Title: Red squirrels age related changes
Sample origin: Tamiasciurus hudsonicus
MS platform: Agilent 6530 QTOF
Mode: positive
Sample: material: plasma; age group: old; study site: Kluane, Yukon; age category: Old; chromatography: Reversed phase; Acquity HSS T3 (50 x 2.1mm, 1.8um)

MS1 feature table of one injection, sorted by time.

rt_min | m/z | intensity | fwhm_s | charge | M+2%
0.51 | 143.960 | 6.5e3 | 3 | - | -
0.51 | 184.986 | 6.5e3 | 3 | - | -
0.51 | 140.999 | 3.7e3 | 2 | - | -
0.51 | 140.963 | 3.0e3 | 3 | - | -
0.52 | 116.071 | 7.3e3 | 3 | - | -
0.53 | 146.165 | 2.0e4 | 3 | - | -
0.53 | 133.098 | 1.5e4 | 3 | - | -
0.53 | 130.087 | 9.7e3 | 2 | - | -
0.53 | 115.087 | 3.3e3 | 2 | - | -
0.54 | 169.094 | 7.6e3 | 3 | - | -
0.54 | 155.079 | 4.1e3 | 3 | - | -
0.54 | 327.052 | 9.8e3 | 3 | 1 | -
0.54 | 531.015 | 4.8e3 | 3 | - | -
0.54 | 313.036 | 4.4e3 | 3 | - | -
0.54 | 463.025 | 3.5e3 | 3 | - | -
0.55 | 736.857 | 1.1e4 | 2 | - | -
0.55 | 940.822 | 9.8e3 | 2 | - | -
0.55 | 744.846 | 7.3e3 | 2 | - | -
0.55 | 668.869 | 6.9e3 | 2 | - | -
0.55 | 854.820 | 6.4e3 | 3 | - | -
0.55 | 812.831 | 6.2e3 | 2 | - | -
0.55 | 880.821 | 5.7e3 | 2 | - | -
0.55 | 948.807 | 4.8e3 | 2 | - | -
0.55 | 771.347 | 4.1e3 | 2 | - | -
0.55 | 941.315 | 3.4e3 | 2 | - | -
0.55 | 703.361 | 3.1e3 | 2 | - | -
0.56 | 446.887 | 1.5e4 | 3 | - | -
0.56 | 378.901 | 1.4e4 | 3 | - | -
0.56 | 174.937 | 8.6e3 | 3 | - | -
0.56 | 582.863 | 7.8e3 | 2 | - | -
0.56 | 106.950 | 6.6e3 | 3 | - | -
0.56 | 310.913 | 5.8e3 | 3 | - | -
0.56 | 244.924 | 4.8e3 | 3 | - | -
0.57 | 352.898 | 1.9e4 | 2 | - | -
0.57 | 436.868 | 8.5e3 | 2 | - | -
0.57 | 164.920 | 5.9e3 | 2 | - | -
0.58 | 410.856 | 1.2e4 | 2 | - | -
0.58 | 342.867 | 9.9e3 | 2 | - | -
0.58 | 412.853 | 9.0e3 | 2 | - | -
0.58 | 344.865 | 6.4e3 | 2 | - | -
0.58 | 480.840 | 5.7e3 | 2 | - | -
0.58 | 470.812 | 5.7e3 | 2 | - | -
0.58 | 468.812 | 5.6e3 | 2 | - | -
0.58 | 596.757 | 5.3e3 | 2 | - | -
0.59 | 400.826 | 8.3e3 | 3 | - | -
0.59 | 274.880 | 6.2e3 | 3 | - | -
0.59 | 460.782 | 5.7e3 | 2 | - | -
0.59 | 183.109 | 5.3e3 | 3 | - | -
0.59 | 518.740 | 4.5e3 | 2 | - | -
0.59 | 200.040 | 3.7e3 | 3 | - | -
0.59 | 197.100 | 6.0e3 | 2 | - | -
0.59 | 390.797 | 5.6e3 | 2 | - | -
0.59 | 332.839 | 4.8e3 | 2 | - | -
0.59 | 576.699 | 3.8e3 | 2 | - | -
0.59 | 189.161 | 3.4e3 | 3 | - | -
0.60 | 296.066 | 2.1e4 | 2 | - | -
0.60 | 266.849 | 8.2e3 | 3 | - | -
0.60 | 392.795 | 7.2e3 | 2 | - | -
0.60 | 384.763 | 5.2e3 | 3 | - | -
0.60 | 508.714 | 4.8e3 | 2 | - | -
0.60 | 442.722 | 4.8e3 | 2 | - | -
0.60 | 224.865 | 3.8e3 | 2 | - | -
0.60 | 210.888 | 3.4e3 | 3 | - | -
0.60 | 268.846 | 2.9e3 | 3 | - | -
0.61 | 500.680 | 4.0e3 | 2 | - | -
0.61 | 498.683 | 3.9e3 | 2 | - | -
0.62 | 782.438 | 5.2e3 | 3 | - | -
0.64 | 279.170 | 8.6e3 | 2 | - | -
0.64 | 83.004 | 6.5e3 | 2 | - | -
0.64 | 380.902 | 4.5e3 | 3 | - | -
0.64 | 102.036 | 3.3e3 | 2 | - | -
0.64 | 322.947 | 3.0e3 | 2 | - | -
0.64 | 273.100 | 1.5e4 | 2 | - | -
0.64 | 223.071 | 1.4e4 | 3 | - | -
0.64 | 241.080 | 6.1e3 | 3 | - | -
0.64 | 145.029 | 5.8e3 | 3 | - | -
0.64 | 59.057 | 5.1e3 | 3 | - | -
0.64 | 85.011 | 3.3e3 | 3 | - | -
0.64 | 127.018 | 3.2e3 | 2 | - | -
0.64 | 58.050 | 2.9e3 | 3 | - | -
0.65 | 136.027 | 1.9e4 | 3 | - | -
0.66 | 90.037 | 1.5e4 | 3 | - | -
0.66 | 181.011 | 1.0e4 | 3 | - | -
0.66 | 397.113 | 5.3e3 | 2 | - | -
0.66 | 70.013 | 4.7e3 | 2 | - | -
0.66 | 442.028 | 4.5e3 | 2 | - | -
0.66 | 340.100 | 4.3e3 | 3 | - | -
0.66 | 318.050 | 3.3e3 | 3 | - | -
0.67 | 178.984 | 8.5e3 | 2 | - | -
0.68 | 298.085 | 3.1e3 | 4 | - | -
0.68 | 371.063 | 3.1e3 | 4 | - | -
0.69 | 194.145 | 3.8e3 | 3 | - | -
0.70 | 162.048 | 1.4e4 | 3 | - | -
0.70 | 156.040 | 4.9e3 | 7 | - | -
0.70 | 400.067 | 3.6e3 | 3 | - | -
0.70 | 301.107 | 3.2e3 | 2 | - | -
0.71 | 191.030 | 4.5e3 | 4 | - | -
0.71 | 277.964 | 3.0e3 | 2 | - | -
0.72 | 235.162 | 8.4e3 | 5 | - | -
0.72 | 132.984 | 5.3e3 | 3 | - | -
